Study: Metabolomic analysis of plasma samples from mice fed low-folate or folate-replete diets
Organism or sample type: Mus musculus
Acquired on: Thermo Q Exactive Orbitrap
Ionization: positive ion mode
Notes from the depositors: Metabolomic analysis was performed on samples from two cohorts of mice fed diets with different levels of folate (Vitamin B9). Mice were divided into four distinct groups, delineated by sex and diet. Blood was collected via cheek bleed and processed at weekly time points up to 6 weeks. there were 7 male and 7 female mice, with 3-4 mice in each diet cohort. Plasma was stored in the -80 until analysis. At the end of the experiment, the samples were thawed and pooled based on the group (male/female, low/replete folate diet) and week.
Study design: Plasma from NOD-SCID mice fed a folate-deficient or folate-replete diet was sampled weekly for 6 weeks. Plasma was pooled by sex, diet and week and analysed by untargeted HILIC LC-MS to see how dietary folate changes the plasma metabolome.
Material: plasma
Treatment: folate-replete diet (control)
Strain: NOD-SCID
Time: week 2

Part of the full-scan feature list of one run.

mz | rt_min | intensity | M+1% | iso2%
296.065 | 8.94 | 1.8e6 | - | -
164.091 | 8.94 | 1.3e6 | - | -
259.107 | 8.94 | 1.3e6 | - | -
165.088 | 8.96 | 6.1e7 | - | -
114.066 | 8.96 | 3.0e6 | - | -
184.073 | 8.96 | 2.2e6 | - | -
343.164 | 8.96 | 2.2e6 | - | -
362.083 | 8.96 | 1.8e6 | - | -
682.176 | 8.96 | 1.3e6 | - | -
187.070 | 8.96 | 1.2e6 | - | -
389.179 | 8.96 | 1.1e6 | - | -
132.077 | 8.98 | 7.7e8 | 0 | -
133.080 | 8.98 | 3.6e7 | 1 | -
135.102 | 8.98 | 8.4e6 | - | -
133.074 | 8.98 | 8.1e6 | - | -
164.085 | 8.98 | 3.5e6 | - | -
744.537 | 8.98 | 1.9e6 | - | -
125.000 | 8.98 | 1.4e6 | - | -
263.146 | 8.99 | 1.6e6 | - | -
118.079 | 9.01 | 1.3e7 | - | -
441.162 | 9.01 | 5.2e6 | 21 | -
743.692 | 9.01 | 1.1e6 | - | -
132.066 | 9.03 | 1.6e7 | 6 | -
157.074 | 9.03 | 1.5e6 | - | -
318.129 | 9.03 | 1.4e6 | - | -
744.631 | 9.03 | 1.1e6 | - | -
90.055 | 9.05 | 3.4e7 | 4 | -
129.066 | 9.05 | 2.7e6 | - | -
94.062 | 9.05 | 2.7e6 | - | -
968.472 | 9.05 | 1.2e6 | - | -
458.167 | 9.09 | 1.5e6 | - | -
217.129 | 9.09 | 1.3e6 | - | -
391.101 | 9.13 | 1.6e7 | 13 | 3
230.096 | 9.13 | 4.9e6 | 10 | -
616.175 | 9.13 | 2.2e6 | 42 | -
203.053 | 9.15 | 5.4e7 | 6 | 1
307.026 | 9.15 | 6.7e6 | 6 | -
390.105 | 9.15 | 4.1e6 | - | -
244.079 | 9.15 | 3.6e6 | 11 | -
281.030 | 9.15 | 2.8e6 | - | -
306.030 | 9.15 | 1.7e6 | - | -
304.150 | 9.17 | 5.7e6 | 11 | -
386.146 | 9.17 | 4.6e6 | 14 | -
385.150 | 9.17 | 1.2e6 | - | -
234.077 | 9.19 | 9.8e6 | - | -
309.129 | 9.19 | 5.3e6 | 12 | -
302.071 | 9.19 | 3.3e6 | - | -
178.134 | 9.23 | 2.5e6 | - | -
189.123 | 9.24 | 2.4e6 | - | -
151.048 | 9.26 | 3.9e6 | - | -
146.093 | 9.26 | 2.8e6 | 12 | -
744.489 | 9.26 | 1.1e6 | - | -
132.102 | 9.26 | 1.1e6 | - | -
331.111 | 9.26 | 1.0e6 | - | -
169.058 | 9.28 | 1.9e7 | 5 | -
229.118 | 9.28 | 3.2e6 | 17 | -
152.032 | 9.28 | 2.0e6 | - | -
130.044 | 9.28 | 1.4e6 | - | -
185.032 | 9.28 | 1.3e6 | - | -
744.679 | 9.28 | 1.1e6 | - | -
744.536 | 9.28 | 1.0e6 | - | -
191.040 | 9.30 | 1.1e6 | - | -
147.070 | 9.32 | 1.7e6 | - | -
130.054 | 9.32 | 1.4e6 | - | -
84.044 | 9.34 | 2.0e7 | 5 | -
171.076 | 9.34 | 4.4e6 | 9 | -
311.123 | 9.34 | 1.4e6 | - | -
130.050 | 9.36 | 2.7e8 | 6 | 1
147.076 | 9.36 | 2.4e8 | 5 | 1
101.071 | 9.36 | 6.4e6 | 5 | -
131.053 | 9.38 | 1.5e7 | 11 | -
148.080 | 9.38 | 1.3e7 | 11 | -
148.074 | 9.38 | 1.7e6 | - | -
190.119 | 9.38 | 1.7e6 | - | -
126.022 | 9.48 | 2.8e7 | 2 | 5
133.061 | 9.50 | 5.1e6 | 6 | -
365.105 | 9.52 | 2.7e6 | 15 | -
176.103 | 9.52 | 1.9e6 | - | -
155.043 | 9.54 | 1.5e6 | - | -
227.114 | 9.65 | 1.3e6 | - | -
219.098 | 9.71 | 6.1e6 | 7 | -
234.077 | 9.75 | 6.7e6 | 8 | 4
203.053 | 9.75 | 1.2e6 | - | -
250.051 | 9.77 | 1.7e6 | - | -
204.134 | 9.77 | 1.7e6 | - | -
245.161 | 9.77 | 1.4e6 | - | -
88.039 | 9.77 | 1.1e6 | - | -
106.050 | 9.79 | 9.0e6 | 4 | -
118.061 | 9.79 | 6.4e6 | 4 | -
175.071 | 9.79 | 1.4e6 | - | -
76.039 | 9.79 | 1.2e6 | - | -
110.057 | 9.81 | 1.8e6 | - | -
154.074 | 9.93 | 7.9e6 | - | -
148.060 | 9.93 | 6.5e6 | 5 | -
214.059 | 9.93 | 3.3e6 | 8 | 10
136.064 | 9.93 | 2.8e6 | - | -
70.065 | 9.93 | 1.5e6 | - | -
351.198 | 9.93 | 1.1e6 | - | -
159.076 | 9.95 | 1.3e8 | 7 | 1
176.103 | 9.95 | 1.1e8 | 7 | -
198.085 | 9.95 | 3.1e7 | 7 | -
184.073 | 9.95 | 1.4e7 | 6 | -
113.071 | 9.95 | 6.2e6 | 5 | -
115.087 | 9.95 | 1.9e6 | - | -
373.180 | 9.95 | 1.7e6 | - | -
177.100 | 9.95 | 1.3e6 | - | -
141.066 | 9.95 | 1.2e6 | - | -
133.097 | 9.95 | 1.1e6 | - | -
116.071 | 9.97 | 2.4e6 | - | -
249.108 | 9.97 | 1.8e6 | - | -
114.055 | 9.97 | 1.4e6 | - | -
220.067 | 9.97 | 1.4e6 | - | -
162.076 | 10.08 | 8.2e6 | 7 | 2
144.066 | 10.08 | 4.6e6 | 7 | -
139.055 | 10.10 | 2.5e6 | - | -
134.045 | 10.12 | 1.0e6 | - | -
243.109 | 10.16 | 1.5e6 | 10 | -
365.105 | 10.16 | 1.1e6 | - | -
286.151 | 10.26 | 3.2e6 | 14 | -
298.101 | 10.30 | 3.0e6 | 10 | -
276.119 | 10.32 | 2.1e7 | 12 | 1
90.091 | 10.32 | 1.2e6 | - | -
212.043 | 10.34 | 2.7e6 | - | -
104.107 | 10.36 | 4.8e7 | 6 | -
205.082 | 10.36 | 3.5e6 | 8 | -
305.145 | 10.38 | 4.7e6 | 10 | -
104.107 | 10.40 | 5.1e7 | - | -
144.982 | 10.42 | 5.0e6 | - | -
235.913 | 10.42 | 1.0e6 | - | -
245.113 | 10.44 | 1.0e6 | - | -
146.980 | 10.50 | 2.2e6 | - | -
233.915 | 10.52 | 1.1e6 | - | -
262.140 | 10.62 | 1.5e6 | 10 | -
241.031 | 10.64 | 4.5e6 | 7 | 9
235.092 | 10.64 | 3.4e6 | 8 | -
309.165 | 10.64 | 1.9e6 | 14 | -
263.013 | 10.66 | 1.6e6 | - | -
249.045 | 10.68 | 1.7e6 | - | -
245.038 | 10.68 | 1.6e6 | - | -
295.150 | 10.70 | 1.0e6 | 13 | -
276.155 | 10.74 | 5.3e6 | 11 | -
262.103 | 10.78 | 1.7e6 | 10 | -
337.171 | 11.19 | 4.5e6 | 11 | -
309.165 | 11.23 | 2.6e6 | 11 | -
295.150 | 11.23 | 1.2e6 | - | -
254.161 | 11.38 | 2.0e6 | 13 | -
203.150 | 11.46 | 6.3e6 | 9 | -
221.149 | 11.52 | 1.5e6 | - | -
427.095 | 11.56 | 5.0e6 | 13 | 8
449.077 | 11.56 | 1.0e6 | - | -
430.098 | 11.56 | 1.0e6 | - | -
304.161 | 11.66 | 8.4e6 | 12 | -
370.073 | 11.66 | 2.4e6 | 14 | 9
276.155 | 11.70 | 7.5e6 | 11 | -
619.165 | 12.08 | 1.3e6 | 22 | -
613.158 | 12.08 | 1.0e6 | 26 | -
189.160 | 12.24 | 2.7e6 | 12 | -
811.602 | 12.39 | 1.4e6 | - | -
788.610 | 12.45 | 1.7e6 | - | -
215.016 | 12.49 | 5.6e6 | 6 | -
160.076 | 12.53 | 1.5e6 | - | -
191.139 | 12.55 | 9.9e6 | 8 | -
133.097 | 12.61 | 1.1e7 | 6 | -
116.071 | 12.63 | 9.0e6 | 6 | -
115.087 | 12.63 | 2.2e6 | 7 | -
247.166 | 12.63 | 2.1e6 | 15 | -
189.135 | 12.67 | 1.3e6 | 8 | -
137.071 | 12.82 | 1.4e6 | 8 | -
161.128 | 12.92 | 5.7e6 | 7 | -
130.086 | 12.92 | 1.4e6 | 6 | -
234.077 | 13.00 | 2.5e6 | 7 | -
130.086 | 13.33 | 3.7e6 | - | -
147.113 | 13.35 | 4.5e6 | - | -
169.095 | 13.51 | 3.1e6 | - | -
129.102 | 13.51 | 2.0e6 | - | -
155.127 | 13.53 | 3.2e6 | - | -
147.113 | 13.57 | 5.5e7 | 0 | -
130.086 | 13.57 | 4.4e7 | 0 | -
84.081 | 13.57 | 4.3e6 | 6 | -
148.116 | 13.57 | 3.5e6 | - | -
131.090 | 13.57 | 3.2e6 | 7 | -
129.102 | 13.57 | 1.8e6 | 7 | -
191.077 | 13.57 | 1.8e6 | - | -
155.127 | 13.59 | 3.3e6 | - | -
169.095 | 13.59 | 3.0e6 | - | -
137.103 | 13.59 | 2.5e6 | - | -
169.095 | 13.69 | 2.9e6 | - | -
130.097 | 14.09 | 1.3e6 | 7 | -
175.119 | 14.11 | 1.0e8 | 6 | -
158.092 | 14.11 | 1.6e6 | 8 | -
176.116 | 14.13 | 1.4e6 | 8 | -
197.101 | 14.15 | 1.9e6 | 6 | -
185.127 | 14.17 | 1.7e7 | - | -
213.098 | 16.30 | 2.8e6 | - | -
144.982 | 16.47 | 1.9e6 | - | -
212.095 | 17.01 | 4.0e7 | - | -
128.954 | 17.36 | 2.2e6 | - | -
171.113 | 17.38 | 1.3e6 | - | -
250.051 | 17.42 | 2.0e6 | - | -
214.091 | 17.42 | 1.7e6 | - | -
